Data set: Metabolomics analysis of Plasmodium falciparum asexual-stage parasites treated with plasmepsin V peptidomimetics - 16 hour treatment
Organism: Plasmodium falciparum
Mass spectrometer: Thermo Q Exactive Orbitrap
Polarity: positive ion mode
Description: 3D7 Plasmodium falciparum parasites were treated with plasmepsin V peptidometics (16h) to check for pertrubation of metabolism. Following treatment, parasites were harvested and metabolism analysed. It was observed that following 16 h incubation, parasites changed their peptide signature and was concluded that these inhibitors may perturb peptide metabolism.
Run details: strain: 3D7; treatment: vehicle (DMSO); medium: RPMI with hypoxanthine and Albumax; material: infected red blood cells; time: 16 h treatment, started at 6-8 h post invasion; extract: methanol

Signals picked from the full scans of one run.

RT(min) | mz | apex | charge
14.50 | 156.096 | 5.2e4 | -
14.50 | 679.449 | 3.8e4 | -
14.51 | 306.129 | 1.1e5 | -
14.51 | 229.181 | 8.6e4 | -
14.51 | 158.081 | 7.5e4 | -
14.51 | 278.829 | 4.0e4 | -
14.51 | 679.570 | 3.7e4 | -
14.53 | 663.749 | 7.4e4 | -
14.53 | 452.358 | 6.4e4 | -
14.53 | 370.753 | 6.2e4 | -
14.53 | 340.328 | 6.0e4 | -
14.53 | 212.129 | 5.7e4 | -
14.53 | 400.243 | 5.4e4 | -
14.54 | 212.074 | 9.1e4 | -
14.54 | 484.892 | 8.4e4 | -
14.54 | 97.028 | 6.7e4 | -
14.54 | 88.075 | 5.8e4 | -
14.54 | 148.107 | 5.8e4 | -
14.56 | 150.064 | 1.9e5 | -
14.56 | 269.054 | 1.4e5 | -
14.56 | 184.105 | 8.8e4 | -
14.56 | 430.228 | 6.2e4 | -
14.56 | 146.165 | 6.0e4 | -
14.58 | 186.106 | 2.6e5 | -
14.58 | 317.894 | 1.5e5 | -
14.58 | 373.233 | 9.3e4 | -
14.58 | 399.839 | 8.5e4 | -
14.58 | 148.044 | 7.6e4 | -
14.58 | 763.704 | 6.9e4 | -
14.58 | 112.087 | 6.4e4 | -
14.58 | 151.096 | 3.8e4 | -
14.58 | 219.111 | 3.5e4 | -
14.58 | 194.877 | 3.4e4 | -
14.59 | 270.048 | 2.0e5 | -
14.59 | 616.175 | 1.4e5 | -
14.59 | 184.046 | 1.1e5 | -
14.59 | 384.114 | 1.0e5 | -
14.59 | 204.005 | 9.1e4 | -
14.59 | 462.349 | 8.8e4 | -
14.59 | 340.190 | 8.2e4 | -
14.59 | 561.797 | 6.9e4 | -
14.59 | 128.070 | 4.0e4 | -
14.61 | 102.055 | 3.6e5 | -
14.61 | 215.618 | 1.8e5 | -
14.61 | 167.034 | 1.4e5 | -
14.61 | 323.144 | 1.3e5 | -
14.61 | 149.057 | 1.1e5 | -
14.61 | 209.068 | 1.1e5 | -
14.61 | 188.014 | 9.2e4 | -
14.61 | 361.883 | 8.7e4 | -
14.61 | 212.061 | 8.7e4 | -
14.61 | 160.181 | 8.4e4 | -
14.61 | 392.287 | 7.4e4 | -
14.61 | 404.035 | 7.1e4 | -
14.61 | 263.926 | 7.0e4 | -
14.61 | 361.100 | 4.3e4 | -
14.62 | 261.928 | 4.0e5 | -
14.62 | 446.936 | 2.0e5 | -
14.62 | 276.155 | 1.3e5 | -
14.62 | 661.751 | 1.1e5 | -
14.62 | 461.840 | 8.6e4 | -
14.62 | 225.970 | 7.6e4 | -
14.62 | 448.935 | 7.6e4 | -
14.62 | 245.186 | 7.2e4 | -
14.62 | 682.518 | 7.0e4 | -
14.62 | 174.087 | 7.0e4 | -
14.64 | 408.980 | 8.9e4 | -
14.64 | 316.149 | 4.3e4 | -
14.64 | 684.803 | 4.0e4 | -
14.66 | 335.063 | 3.3e5 | -
14.66 | 146.092 | 2.5e5 | -
14.66 | 127.039 | 1.4e5 | -
14.66 | 148.037 | 1.1e5 | -
14.66 | 218.985 | 1.0e5 | -
14.66 | 499.795 | 8.3e4 | -
14.66 | 276.195 | 7.6e4 | -
14.67 | 274.103 | 2.7e5 | -
14.67 | 85.028 | 1.8e5 | -
14.69 | 147.102 | 2.5e5 | -
14.69 | 130.031 | 2.0e5 | -
14.69 | 284.221 | 3.4e4 | -
14.70 | 251.054 | 2.9e5 | -
14.72 | 85.052 | 5.1e4 | -
14.73 | 218.110 | 4.9e4 | -
14.75 | 233.035 | 3.9e5 | -
14.75 | 277.229 | 3.2e5 | -
14.75 | 132.053 | 3.2e5 | -
14.75 | 331.755 | 2.5e5 | 2
14.75 | 413.789 | 1.5e5 | -
14.75 | 100.112 | 1.4e5 | -
14.75 | 169.058 | 5.1e4 | -
14.77 | 252.048 | 3.1e5 | -
14.77 | 718.469 | 2.0e5 | -
14.77 | 146.980 | 1.2e5 | -
14.78 | 130.039 | 3.9e5 | -
14.78 | 130.087 | 1.3e5 | -
14.78 | 342.265 | 4.8e4 | -
14.80 | 260.943 | 2.8e5 | -
14.80 | 130.033 | 2.2e5 | -
14.80 | 293.145 | 2.0e5 | -
14.80 | 147.118 | 1.9e5 | -
14.80 | 144.982 | 1.8e5 | -
14.80 | 256.982 | 1.6e5 | -
14.80 | 212.085 | 1.3e5 | -
14.80 | 168.005 | 1.3e5 | -
14.80 | 322.944 | 1.3e5 | -
14.80 | 722.767 | 6.8e4 | -
14.81 | 224.986 | 1.8e5 | -
14.81 | 224.128 | 1.5e5 | -
14.81 | 407.012 | 1.3e5 | -
14.81 | 171.076 | 1.2e5 | -
14.81 | 131.048 | 9.0e4 | -
14.81 | 186.028 | 7.5e4 | -
14.81 | 285.240 | 7.1e4 | -
14.83 | 717.465 | 3.7e5 | -
14.83 | 413.288 | 2.2e5 | -
14.83 | 358.163 | 2.0e5 | -
14.83 | 492.301 | 1.9e5 | -
14.83 | 131.047 | 1.7e5 | -
14.83 | 85.048 | 1.4e5 | -
14.84 | 302.564 | 1.5e5 | -
14.84 | 452.699 | 1.1e5 | -
14.84 | 434.075 | 4.5e4 | -
14.86 | 422.900 | 6.7e4 | -
14.88 | 176.867 | 6.7e4 | -
14.89 | 130.010 | 1.5e5 | -
14.89 | 340.216 | 1.2e5 | -
14.89 | 100.112 | 9.2e4 | -
14.91 | 160.901 | 1.3e5 | -
14.91 | 490.115 | 4.6e4 | -
14.91 | 273.073 | 4.6e4 | -
14.92 | 130.041 | 1.9e5 | -
14.92 | 210.977 | 1.0e5 | -
14.92 | 114.091 | 9.9e4 | -
14.92 | 245.562 | 9.0e4 | -
14.92 | 462.851 | 7.6e4 | -
14.94 | 343.306 | 1.6e5 | -
14.94 | 105.074 | 1.3e5 | -
14.94 | 462.349 | 7.8e4 | -
14.94 | 244.201 | 7.6e4 | -
14.94 | 452.359 | 4.7e4 | -
14.97 | 173.021 | 2.7e5 | -
14.97 | 489.114 | 2.7e5 | -
14.97 | 346.046 | 7.1e4 | -
14.97 | 146.165 | 6.9e4 | -
14.97 | 131.047 | 6.6e4 | -
14.97 | 302.134 | 5.8e4 | -
14.99 | 209.956 | 1.8e5 | -
14.99 | 247.912 | 1.1e5 | -
14.99 | 847.647 | 6.1e4 | -
14.99 | 308.064 | 5.2e4 | -
14.99 | 227.138 | 3.5e4 | -
15.00 | 245.061 | 3.9e5 | -
15.00 | 431.072 | 1.6e5 | -
15.00 | 142.026 | 1.4e5 | -
15.00 | 171.149 | 9.8e4 | -
15.00 | 100.112 | 9.4e4 | -
15.00 | 250.118 | 9.2e4 | -
15.00 | 248.932 | 8.7e4 | -
15.00 | 172.000 | 8.5e4 | -
15.00 | 286.888 | 7.3e4 | -
15.00 | 378.070 | 7.2e4 | -
15.00 | 130.966 | 6.7e4 | -
15.00 | 112.050 | 6.1e4 | -
15.00 | 599.400 | 5.8e4 | -
15.00 | 90.055 | 5.2e4 | -
15.02 | 472.376 | 7.6e4 | -
15.02 | 157.074 | 6.1e4 | -
15.02 | 447.824 | 5.6e4 | -
15.02 | 303.879 | 5.2e4 | -
15.03 | 86.060 | 2.2e5 | -
15.03 | 160.181 | 6.5e4 | -
15.03 | 194.084 | 5.5e4 | -
15.03 | 330.238 | 5.4e4 | -
15.05 | 315.158 | 9.2e4 | -
15.05 | 203.114 | 5.9e4 | -
15.05 | 285.155 | 5.8e4 | -
15.05 | 469.028 | 5.1e4 | -
15.05 | 340.203 | 5.0e4 | -
15.05 | 472.321 | 4.6e4 | -
15.05 | 780.607 | 4.2e4 | -
15.05 | 332.257 | 3.7e4 | -
15.07 | 245.186 | 5.4e4 | -
15.07 | 375.198 | 5.3e4 | -
15.07 | 416.739 | 4.6e4 | -
15.07 | 617.178 | 4.2e4 | -
15.10 | 336.047 | 2.2e5 | -
15.10 | 116.034 | 1.0e5 | -
15.10 | 167.034 | 9.5e4 | -
15.10 | 132.065 | 5.6e4 | -
15.10 | 150.026 | 4.2e4 | -
15.11 | 100.112 | 7.6e4 | -
15.11 | 188.103 | 7.0e4 | -
15.11 | 151.032 | 4.4e4 | -
15.13 | 309.093 | 6.3e4 | -
15.13 | 212.116 | 5.0e4 | -
15.15 | 408.885 | 4.6e4 | -
15.15 | 708.750 | 4.2e4 | -
15.15 | 716.609 | 3.8e4 | -
15.16 | 627.675 | 5.9e4 | -
15.16 | 308.928 | 3.5e4 | -
15.18 | 96.928 | 1.7e5 | -
15.18 | 246.928 | 1.4e5 | -
15.18 | 87.055 | 1.2e5 | -
15.18 | 212.074 | 6.1e4 | -
15.18 | 258.118 | 6.0e4 | -
15.18 | 122.586 | 5.5e4 | -
15.18 | 340.315 | 5.3e4 | -
15.18 | 288.155 | 4.6e4 | -
15.18 | 318.176 | 4.6e4 | -
15.18 | 88.075 | 4.0e4 | -
15.18 | 608.699 | 3.9e4 | -
15.19 | 208.972 | 3.9e5 | -
15.19 | 246.116 | 1.8e5 | -
15.19 | 279.047 | 1.8e5 | -
15.19 | 229.181 | 9.8e4 | -
15.19 | 859.587 | 5.6e4 | -
15.19 | 346.884 | 5.5e4 | -
15.19 | 210.970 | 5.2e4 | -
15.19 | 378.716 | 4.4e4 | -
15.21 | 100.112 | 8.5e4 | -
15.21 | 157.170 | 5.5e4 | -
15.21 | 218.110 | 5.2e4 | -
15.21 | 809.610 | 5.1e4 | -
15.21 | 398.324 | 4.9e4 | -
15.21 | 227.138 | 4.1e4 | -
15.21 | 193.143 | 3.9e4 | -
15.23 | 195.122 | 1.0e5 | -
15.23 | 608.087 | 8.6e4 | -
15.23 | 243.107 | 4.8e4 | -
15.23 | 296.116 | 3.9e4 | -
15.23 | 828.584 | 3.5e4 | -
15.23 | 212.043 | 3.4e4 | -
15.24 | 281.063 | 1.7e5 | -
15.24 | 205.082 | 7.9e4 | -
15.24 | 340.293 | 6.1e4 | -
15.24 | 958.541 | 6.0e4 | -
15.24 | 789.631 | 5.0e4 | -
15.24 | 989.542 | 4.8e4 | -
15.24 | 168.123 | 3.9e4 | -
15.24 | 272.233 | 3.8e4 | -
15.24 | 212.134 | 3.6e4 | -
15.24 | 340.422 | 3.6e4 | -
15.26 | 177.879 | 6.0e4 | -
15.26 | 132.102 | 4.4e4 | -
15.27 | 340.191 | 6.7e4 | -
15.27 | 788.630 | 3.7e4 | -
15.27 | 526.722 | 3.6e4 | -
15.27 | 472.823 | 3.3e4 | -
15.29 | 341.193 | 7.0e4 | -
15.29 | 646.042 | 5.6e4 | -
15.29 | 247.166 | 5.5e4 | -
15.29 | 889.585 | 4.5e4 | -
15.29 | 880.565 | 4.1e4 | -
15.29 | 126.022 | 4.0e4 | -
15.29 | 123.055 | 3.7e4 | -
15.29 | 659.676 | 3.4e4 | -
15.29 | 215.094 | 3.3e4 | -
15.31 | 130.966 | 5.4e4 | -
15.31 | 199.169 | 5.1e4 | -
15.31 | 167.106 | 3.6e4 | -
15.31 | 221.042 | 3.4e4 | -
15.32 | 908.565 | 6.5e4 | -
15.32 | 209.068 | 6.1e4 | -
15.32 | 657.676 | 5.8e4 | -
15.32 | 839.610 | 5.8e4 | -
15.32 | 263.052 | 5.4e4 | -
15.32 | 400.243 | 5.0e4 | -
15.32 | 816.566 | 4.5e4 | -
15.32 | 150.026 | 4.2e4 | -
15.32 | 159.117 | 3.9e4 | -
15.34 | 678.653 | 1.3e5 | -
15.34 | 465.992 | 7.7e4 | -
15.34 | 243.026 | 6.4e4 | -
15.34 | 1038.521 | 5.5e4 | -
15.34 | 914.521 | 5.0e4 | -
15.34 | 227.114 | 4.9e4 | -
15.34 | 557.721 | 4.8e4 | -
15.34 | 826.587 | 4.3e4 | -
15.34 | 212.061 | 4.2e4 | -
15.34 | 841.609 | 4.0e4 | -
15.34 | 196.133 | 3.6e4 | -
15.35 | 298.993 | 6.7e4 | -
15.35 | 227.199 | 5.8e4 | -
15.35 | 462.349 | 5.7e4 | -
15.35 | 216.063 | 5.0e4 | -
15.37 | 265.131 | 2.5e5 | -
15.37 | 370.753 | 1.6e5 | -
15.37 | 719.468 | 6.9e4 | -
15.37 | 514.699 | 6.3e4 | -
15.37 | 336.948 | 6.2e4 | -
15.37 | 351.249 | 4.9e4 | -
15.37 | 173.081 | 4.5e4 | -
15.37 | 815.696 | 4.3e4 | -
15.39 | 428.036 | 1.8e5 | 1
15.39 | 940.564 | 8.2e4 | -
15.39 | 424.966 | 7.2e4 | -
15.39 | 909.563 | 5.6e4 | -
15.39 | 278.063 | 5.5e4 | -
15.39 | 957.539 | 4.3e4 | -
15.40 | 349.054 | 2.9e5 | 1
15.40 | 378.214 | 1.1e5 | -
15.40 | 333.145 | 1.1e5 | -
15.40 | 357.282 | 7.5e4 | -
15.40 | 349.766 | 7.2e4 | -
15.40 | 493.299 | 6.2e4 | -
15.40 | 137.046 | 5.6e4 | -
15.40 | 421.173 | 5.3e4 | -
15.40 | 527.720 | 4.1e4 | -
15.40 | 977.517 | 4.0e4 | -
15.40 | 112.087 | 3.7e4 | -
15.42 | 387.010 | 2.1e5 | -
15.42 | 194.084 | 5.8e4 | -
15.42 | 145.097 | 3.6e4 | -
15.42 | 226.180 | 3.5e4 | -
15.43 | 438.788 | 2.6e5 | -
15.43 | 615.654 | 3.5e4 | -
15.45 | 234.840 | 1.4e5 | -
15.45 | 171.005 | 5.2e4 | -
15.45 | 1078.476 | 4.7e4 | -
15.45 | 607.699 | 4.2e4 | -
15.47 | 96.928 | 1.8e5 | -
15.47 | 278.829 | 1.6e5 | -
15.47 | 776.611 | 1.6e5 | -
15.47 | 238.875 | 9.3e4 | -
15.47 | 454.697 | 6.0e4 | -
15.47 | 939.565 | 4.9e4 | -
15.47 | 807.611 | 4.8e4 | -
15.47 | 177.091 | 4.2e4 | -
15.47 | 98.984 | 4.1e4 | -
15.47 | 284.872 | 3.6e4 | -
15.48 | 840.609 | 1.3e5 | -
15.48 | 340.828 | 1.1e5 | -
15.48 | 100.112 | 9.7e4 | -
15.48 | 251.164 | 9.0e4 | -
15.48 | 540.742 | 8.7e4 | -
15.48 | 827.588 | 6.3e4 | -
15.48 | 577.697 | 6.2e4 | -
15.48 | 709.653 | 5.4e4 | -
15.48 | 726.632 | 5.1e4 | -
15.48 | 608.699 | 5.1e4 | -
15.48 | 639.702 | 5.1e4 | -
15.48 | 158.154 | 4.8e4 | -
15.48 | 1109.475 | 4.3e4 | -
15.48 | 229.022 | 3.4e4 | -
15.50 | 194.877 | 1.1e5 | -
15.50 | 657.677 | 7.1e4 | -
15.50 | 269.053 | 7.0e4 | -
15.50 | 180.871 | 6.5e4 | -
15.50 | 246.916 | 5.6e4 | -
15.50 | 642.696 | 5.1e4 | -
15.50 | 309.129 | 4.5e4 | -
15.51 | 138.919 | 2.6e5 | -
15.51 | 440.786 | 1.2e5 | -
15.51 | 250.843 | 8.0e4 | -
15.51 | 372.751 | 7.4e4 | -
15.51 | 378.716 | 5.6e4 | -
15.53 | 414.741 | 1.1e5 | -
15.53 | 212.116 | 5.2e4 | -
15.53 | 927.542 | 5.0e4 | -
15.53 | 347.085 | 4.7e4 | -
15.53 | 255.062 | 4.1e4 | -
15.53 | 728.631 | 4.1e4 | -
15.53 | 907.566 | 4.0e4 | -
15.55 | 738.656 | 2.1e5 | -
15.55 | 538.744 | 1.9e5 | -
15.55 | 187.000 | 1.8e5 | -
15.55 | 778.608 | 1.1e5 | -
15.55 | 1008.520 | 6.2e4 | 1
15.55 | 1040.518 | 5.8e4 | -
15.55 | 166.071 | 5.3e4 | -
15.55 | 790.632 | 4.5e4 | -
15.55 | 140.917 | 4.4e4 | -
15.55 | 1038.522 | 3.8e4 | -
15.55 | 191.066 | 3.6e4 | -
15.55 | 1077.476 | 3.4e4 | -
15.56 | 96.928 | 1.8e5 | -
15.56 | 378.785 | 1.6e5 | -
15.56 | 878.565 | 1.0e5 | -
15.56 | 858.588 | 6.5e4 | -
15.56 | 808.609 | 6.3e4 | -
15.56 | 227.138 | 4.3e4 | -
15.56 | 453.238 | 4.1e4 | -
15.56 | 826.589 | 3.7e4 | -
15.58 | 676.655 | 2.0e5 | -
15.58 | 130.159 | 9.2e4 | -
15.58 | 816.565 | 6.8e4 | -
15.58 | 859.587 | 5.9e4 | 1
15.58 | 877.565 | 5.7e4 | -
15.58 | 212.061 | 4.5e4 | -
15.58 | 552.653 | 4.3e4 | -
15.58 | 340.314 | 4.1e4 | -
15.58 | 176.849 | 3.4e4 | -
15.59 | 626.677 | 6.9e4 | -
15.59 | 235.092 | 4.3e4 | -
15.59 | 381.874 | 4.1e4 | -
15.61 | 476.743 | 2.2e5 | 1
15.61 | 640.697 | 1.8e5 | -
15.61 | 576.699 | 1.4e5 | -
15.61 | 452.699 | 1.0e5 | -
